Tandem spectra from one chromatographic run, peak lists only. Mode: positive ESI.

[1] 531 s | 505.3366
505.3347 100
468.3380 14
503.3257 12
503.4292 12
225.1647 11
285.1938 11
401.3525 10
145.0996 10
336.2524 10
165.1131 10

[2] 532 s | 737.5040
737.5035 100
498.2800 47
735.5075 41
219.0958 31
205.1976 27
495.4939 25
510.2801 25
734.4861 25
222.1258 24
561.3573 24

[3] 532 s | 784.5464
122.0972 100
123.1004 51
106.0632 50
551.3226 41
537.3672 27
552.3447 25
495.2570 25
173.0865 24
191.1351 23
316.1997 22

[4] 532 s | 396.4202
396.4199 100
130.1596 25
284.2907 21
340.3564 17
267.0270 13
95.0874 13
130.1239 12
277.7082 11
309.1123 11
102.0948 11

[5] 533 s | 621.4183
621.4160 100
240.9583 88
577.3350 58
579.3318 51
242.9595 49
578.3392 36
409.1435 28
619.4261 25
411.1381 24
410.1567 20

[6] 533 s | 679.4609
679.4578 100
511.2496 32
677.4388 32
551.3323 25
537.3923 23
149.1221 16
402.2624 15
262.1612 15
251.0573 14
255.2341 14

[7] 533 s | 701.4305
589.3010 100
645.3660 59
629.3322 56
644.3520 51
701.4355 47
439.1917 36
646.3658 36
699.4218 31
589.3098 31
677.7554 26

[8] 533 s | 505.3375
505.3355 100
503.4286 49
123.1192 32
503.2787 31
313.7556 31
467.2880 31
135.0371 29
467.4300 28
350.2194 26
146.1022 24

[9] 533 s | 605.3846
537.3923 100
538.4027 20
603.4014 17
540.3981 13
539.3859 12
603.4752 11
602.5447 11
162.8424 8
601.4667 8
250.1405 7

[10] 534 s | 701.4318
645.3656 100
646.3666 51
644.3596 47
439.2017 34
589.3130 33
701.4276 32
590.2818 24
601.3060 21
664.3719 19
589.2395 19

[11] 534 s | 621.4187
240.9603 100
242.9582 68
579.3353 39
621.4150 36
577.3328 34
411.1454 29
410.1400 25
578.3350 24
241.9629 15
578.3228 15

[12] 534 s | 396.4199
396.4188 100
284.2896 43
340.3597 38
285.2883 32
121.0982 29
394.3404 29
292.2077 29
177.1612 28
130.1559 27
230.1651 26

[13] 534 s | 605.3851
537.3936 100
603.4066 60
538.3882 45
539.3937 29
563.4208 21
602.3511 20
493.4722 20
288.2070 19
524.3179 17
601.4673 17

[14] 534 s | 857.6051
755.5032 100
756.5030 60
757.5029 32
727.4874 22
143.0170 21
753.4906 17
854.2427 16
854.4870 15
857.5969 14
755.2037 14

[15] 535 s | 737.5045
737.5010 100
735.5065 25
735.6059 20
212.1380 20
733.4575 20
735.4513 19
181.1357 18
735.9876 17
682.9214 17
119.0981 17

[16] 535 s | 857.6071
755.4977 100
756.4972 58
857.5977 22
757.5156 22
198.1323 19
701.4553 17
243.1315 16
855.0515 16
783.5951 14
855.5870 13

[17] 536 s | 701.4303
645.3594 100
646.3684 66
136.1171 43
537.4064 40
228.1392 39
647.3732 38
481.2665 36
437.2912 35
158.9573 34
647.3906 34

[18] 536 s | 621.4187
240.9603 100
621.4250 63
242.9589 50
579.3436 36
577.3361 32
411.1471 31
168.9400 27
409.1473 19
580.3380 16
170.9383 14

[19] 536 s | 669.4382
669.4438 100
537.3870 42
496.2615 31
114.0974 30
524.3589 28
537.4605 28
606.1623 26
406.2886 25
142.1597 24
408.2607 24

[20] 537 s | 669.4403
669.4426 100
537.4028 26
619.4256 21
612.9404 20
158.9725 19
635.3980 19
525.8643 18
161.1151 18
147.1023 17
539.5161 17

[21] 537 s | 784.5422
122.0988 100
107.0702 27
123.0959 25
551.3142 24
551.3657 24
607.3846 22
372.2327 19
663.4561 17
664.4675 17
122.0617 17

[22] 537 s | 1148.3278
355.0721 100
341.0167 55
299.0631 42
285.0115 40
356.0720 40
371.1017 40
359.0275 33
360.0235 28
223.0654 27
445.1198 27

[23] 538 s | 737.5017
737.4978 100
158.9624 35
226.9478 32
735.4839 29
172.1247 24
550.3458 23
663.4622 23
735.8154 23
331.2067 22
311.3108 21

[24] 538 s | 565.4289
563.3763 100
226.9556 31
107.0578 23
562.4042 22
289.7057 20
109.0812 20
173.0684 19
363.2860 19
563.4443 18
134.0952 18

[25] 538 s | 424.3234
424.3181 100
367.2484 73
314.2461 66
256.1295 44
397.2925 43
94.0191 42
129.9901 42
282.1923 41
191.1079 40
212.1205 40

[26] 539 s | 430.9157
429.3273 100
185.1217 40
293.1474 39
336.2577 39
158.9598 38
334.2778 30
413.3716 29
55.0555 27
109.0993 27
384.2272 27

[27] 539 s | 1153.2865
1151.2784 100
1153.2740 73
358.0649 54
356.0737 52
343.0041 41
283.0525 33
429.0783 31
281.0483 29
357.0669 29
230.0442 28

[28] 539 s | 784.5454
122.0970 100
106.0634 22
757.4752 20
118.0275 19
115.9673 19
721.6202 18
663.4457 18
102.8899 17
108.0816 17
558.2126 17

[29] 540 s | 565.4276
563.3745 100
565.4249 50
523.3903 28
562.3557 26
158.9624 24
282.2814 24
226.9481 22
563.1886 16
227.9538 16
344.8948 15

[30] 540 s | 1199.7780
1199.7677 100
538.3911 26
1197.7681 24
1197.7186 14
537.3937 13
219.1722 13
205.1292 12
539.3846 12
764.7385 11
226.9421 10

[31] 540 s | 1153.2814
1151.2657 100
1153.2676 74
1151.2853 58
287.0058 50
356.0711 39
355.0738 30
163.8089 26
362.0323 26
56.9995 26
362.9102 25

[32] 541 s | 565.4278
563.3780 100
565.4291 85
226.9483 68
158.9648 49
524.3983 44
189.8991 35
199.1420 34
494.3405 29
435.3285 28
150.1008 28

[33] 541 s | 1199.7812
1199.7666 100
1197.7335 12
216.9243 12
537.4049 10
538.4005 10
219.1755 10
703.4613 9
681.4496 8
921.6150 8
219.1976 8

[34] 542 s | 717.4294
497.2800 100
498.2761 53
441.2129 32
715.4669 25
642.3795 21
185.1135 20
81.9475 18
151.1134 17
567.5521 17
717.4221 16

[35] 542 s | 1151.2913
355.0724 100
1151.2756 85
359.0371 59
356.0657 48
266.9968 42
299.0611 41
287.0056 39
281.0510 32
446.1228 29
207.0342 26

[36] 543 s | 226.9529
171.1058 100
197.1026 41
176.1479 39
186.0896 36
103.9991 36
128.9212 34
184.0913 34
169.0933 32
182.0931 32
166.0689 31

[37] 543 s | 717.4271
497.2779 100
498.2788 64
441.2148 22
717.4300 17
714.4753 16
499.2874 15
442.2158 14
165.0953 14
185.1178 14
186.1276 14

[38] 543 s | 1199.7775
1199.7737 100
226.9523 34
1197.7576 25
1196.7432 24
362.9186 24
259.1705 21
676.3573 19
537.3864 15
509.2739 14
702.4113 14

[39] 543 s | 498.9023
497.3909 100
247.2029 64
497.3652 64
158.9659 63
65.0875 57
137.0265 56
359.2344 52
131.0747 51
204.1781 51
306.2044 51

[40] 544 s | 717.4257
497.2759 100
498.2806 47
226.9528 16
537.2584 13
442.2260 13
715.4257 13
499.2867 12
715.3884 12
151.1098 11
285.0964 11

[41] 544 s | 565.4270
563.3724 100
565.4210 53
158.9642 20
563.4273 20
521.3865 19
226.9520 19
497.2778 18
122.0966 17
159.1981 17
336.1176 15

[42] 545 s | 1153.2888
1151.2876 100
1153.2853 56
313.1820 47
553.3896 45
357.0673 36
358.0693 31
469.9265 29
200.9604 26
361.0161 26
356.0769 26

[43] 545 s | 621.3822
313.1793 100
314.1875 27
553.3931 27
554.3959 26
577.4296 18
340.3571 18
240.9602 18
581.4787 18
578.3609 17
619.4293 17

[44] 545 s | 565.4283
563.3674 100
226.9531 60
158.9635 36
563.4907 24
523.3954 22
120.0010 19
193.1297 19
434.2657 19
381.2596 18
315.1777 18

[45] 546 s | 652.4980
122.0960 100
650.4153 32
649.4196 24
139.0771 22
547.3538 21
145.1172 20
195.1763 20
208.0556 20
436.3045 20
249.1246 19

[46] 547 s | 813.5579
813.5646 100
337.1584 30
383.6887 28
757.4880 28
113.0558 26
475.3072 26
155.1039 25
789.1978 24
551.8493 24
150.1325 23

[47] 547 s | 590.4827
588.4095 100
551.4249 72
549.4111 44
363.1795 31
184.8828 29
361.9365 28
361.3120 27
451.2301 26
104.9715 25
587.0958 25

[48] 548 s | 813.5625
150.1252 100
362.9444 63
406.2119 61
226.9492 59
625.2335 58
117.0930 57
346.7937 55
560.7401 55
189.1456 51
151.1291 47

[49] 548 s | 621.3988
313.1817 100
619.4217 75
184.8942 69
619.4784 62
487.7892 58
619.0877 53
315.1922 49
517.4448 49
165.1004 48
283.2579 46

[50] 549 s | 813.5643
813.5620 100
496.8373 21
810.6776 21
241.0704 20
396.2493 20
411.2696 20
438.1858 20
282.8727 19
374.8706 19
606.5044 19

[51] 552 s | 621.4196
621.4239 100
583.5038 28
619.3876 26
280.9013 23
168.9483 23
618.4490 22
314.1858 20
385.2575 20
554.3816 20
129.9877 19

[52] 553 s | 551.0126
115.9635 100
295.8315 72
153.9855 67
421.4342 64
213.7728 63
254.1794 63
198.7656 62
404.2526 62
509.3858 61
524.9547 61

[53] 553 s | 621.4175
621.4149 100
127.0366 37
221.1392 34
134.9954 32
327.1364 29
454.1179 29
184.8995 27
240.9715 25
414.8129 25
521.4181 25

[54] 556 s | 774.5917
774.5990 100
498.3368 71
219.1758 67
248.1205 58
555.4307 57
279.1727 54
347.2497 54
308.2661 49
305.1848 48
264.9172 46

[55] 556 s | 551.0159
117.9609 100
115.9651 92
175.9903 49
523.9633 43
247.9356 37
386.7864 33
395.0697 33
256.9698 32
442.4541 31
285.1905 31

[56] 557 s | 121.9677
106.0621 100
60.7699 89
107.0698 89
72.7818 74
106.1473 22
106.7819 22
87.8237 11

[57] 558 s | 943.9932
314.9271 100
535.0495 92
202.1047 88
941.7883 75
457.4791 68
554.2083 64
436.0098 63
242.0047 61
662.4540 59
855.8481 59

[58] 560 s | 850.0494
808.0025 100
809.0060 75
490.6901 36
593.7112 36
399.7872 33
175.9947 32
689.9496 32
761.8682 32
712.6600 29
409.9630 28

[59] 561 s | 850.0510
808.0010 100
563.9606 66
451.9572 52
287.7403 44
158.9369 43
762.9448 43
331.2818 42
705.2300 40
232.9243 39
848.4627 37

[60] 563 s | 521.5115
350.1335 100
382.0995 89
312.9591 87
111.9833 83
431.8098 83
394.2669 77
434.9338 77
234.1767 76
329.8707 76
318.9235 73

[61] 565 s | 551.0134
115.9622 100
166.9400 99
179.0654 81
425.1605 81
411.7218 78
466.7072 74
197.0046 70
391.2141 70
119.9550 67
258.9645 67

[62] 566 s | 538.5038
447.1678 100
394.7215 98
102.0959 94
465.2507 94
509.9295 94
433.4740 86
393.7889 85
396.4831 83
321.9733 75
171.2012 74

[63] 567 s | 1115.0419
194.0352 100
196.0331 70
192.0263 27
152.9352 20
487.2968 20
159.0323 19
921.9973 19
195.0318 18
936.6825 18
298.8551 18

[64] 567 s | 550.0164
115.9582 100
133.9729 37
247.9324 30
439.8914 29
372.3125 29
256.9698 28
194.9818 27
269.0014 25
383.9459 25
434.3032 25

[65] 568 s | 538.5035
385.4762 100
461.7843 98
492.7689 97
95.0097 94
283.2812 92
442.4843 90
215.9258 84
435.2495 84
439.7454 81
420.1810 79

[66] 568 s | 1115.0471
194.0351 100
196.0332 52
204.0264 18
194.0797 17
472.2487 17
176.0211 16
105.0531 15
794.4509 15
57.9001 15
195.0349 14

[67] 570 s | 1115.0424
194.0350 100
196.0334 47
204.0276 19
911.0099 14
107.9677 13
195.0322 12
199.0942 12
129.1065 11
758.1374 11
128.1697 10

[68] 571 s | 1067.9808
174.9798 100
164.9818 94
921.9780 68
126.0582 60
158.9571 57
390.8442 55
590.4036 55
1067.9915 54
575.7603 49
166.9751 48

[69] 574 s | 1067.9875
164.9801 100
174.9894 81
174.9718 72
176.9716 55
921.9756 46
551.8959 45
893.8030 45
646.2591 42
146.9765 41
290.1798 38

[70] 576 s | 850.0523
808.0046 100
808.9996 36
808.9832 31
675.9831 29
747.1459 26
220.9706 18
404.0886 18
512.5036 18
739.5166 17
655.9742 17

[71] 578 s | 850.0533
807.9965 100
808.9913 37
809.9825 25
233.0878 19
152.0430 18
632.4302 18
92.0953 18
451.9702 17
533.1038 17
675.9773 17

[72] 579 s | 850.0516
807.9972 100
809.0163 22
808.9981 19
619.3896 16
617.3505 16
411.9197 16
557.6666 15
359.9664 14
266.9359 14
657.6473 14

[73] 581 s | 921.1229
789.9886 100
677.9759 98
565.9647 45
790.9898 27
321.9280 21
319.9399 20
657.9738 15
453.9490 13
678.9739 13
454.9394 12

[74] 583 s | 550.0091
115.9578 100
305.9534 94
282.2704 86
175.9908 81
350.9868 79
95.0077 78
184.9482 76
254.8620 74
402.8371 72
150.0226 71

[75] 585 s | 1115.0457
194.0345 100
196.0331 39
581.9658 17
194.0629 14
195.0345 14
193.0743 13
121.1615 12
1047.9738 12
204.0331 11
922.0001 11

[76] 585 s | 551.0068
115.9619 100
248.9222 49
195.9946 44
312.8781 39
221.8085 38
351.0427 38
545.9456 38
114.9619 36
167.9433 36
320.9847 35

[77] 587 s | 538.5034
442.4944 100
368.6806 98
409.8458 95
451.4827 93
170.0546 91
395.4824 91
454.9620 91
527.9553 87
233.8691 84
317.7977 84

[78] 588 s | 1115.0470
194.0346 100
196.0318 36
195.8079 16
197.0380 15
194.0799 14
150.8183 14
196.0698 13
590.9401 13
223.9865 13
337.6516 12

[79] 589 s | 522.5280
156.9461 100
330.9559 84
150.9748 82
395.4848 82
186.9919 77
129.1019 74
321.9695 72
344.9057 68
285.9739 67
322.3697 65

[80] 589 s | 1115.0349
194.0355 100
196.0337 93
454.0328 24
197.0325 19
519.2659 19
999.7425 19
832.5605 18
608.7117 17
179.2092 17
1109.8568 16

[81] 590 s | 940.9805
107.9739 100
446.8942 87
110.0352 84
491.5897 84
550.8722 78
352.8237 76
631.6944 71
507.5054 67
822.8953 67
533.7010 64

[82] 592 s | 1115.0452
194.0361 100
196.0338 42
161.8229 24
193.0274 22
197.1135 21
522.5411 18
356.1851 18
911.2857 17
195.0345 16
1030.8737 16

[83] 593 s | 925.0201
922.0118 100
923.0119 29
789.9968 12
677.9789 9
565.9662 7
790.9972 3
433.9451 3

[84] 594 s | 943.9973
943.9998 100
164.2039 33
499.5115 27
234.0885 25
425.0703 22
424.4632 21
798.3374 21
664.0939 20
590.7663 20
721.4162 19

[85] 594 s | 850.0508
808.0014 100
809.0029 45
655.9641 30
639.9047 27
247.9010 21
227.9327 20
368.4057 19
481.9908 19
699.2285 18
319.9267 17

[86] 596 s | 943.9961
943.9999 100
748.0109 42
789.7061 37
387.3618 32
442.4999 32
448.8022 31
603.8261 31
249.1529 29
451.4878 29
790.9986 29

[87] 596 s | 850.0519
808.0020 100
675.9719 29
676.0057 21
807.8265 19
808.9923 19
538.7383 17
551.4515 16
550.6760 15
635.9684 14
245.9182 14

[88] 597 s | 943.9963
943.9913 100
902.0078 54
922.0257 52
498.4844 46
683.3416 45
480.9688 44
545.3274 42
393.0506 42
878.5996 42
395.4808 41

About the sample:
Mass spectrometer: maXis
Preparation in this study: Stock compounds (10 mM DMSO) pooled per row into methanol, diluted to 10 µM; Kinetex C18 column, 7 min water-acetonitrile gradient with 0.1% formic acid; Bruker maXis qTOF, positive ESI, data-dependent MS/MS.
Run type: standard
Dose: 10 µM
Extract: methanol
Study: NIH Pharmacologically Active Library
Repository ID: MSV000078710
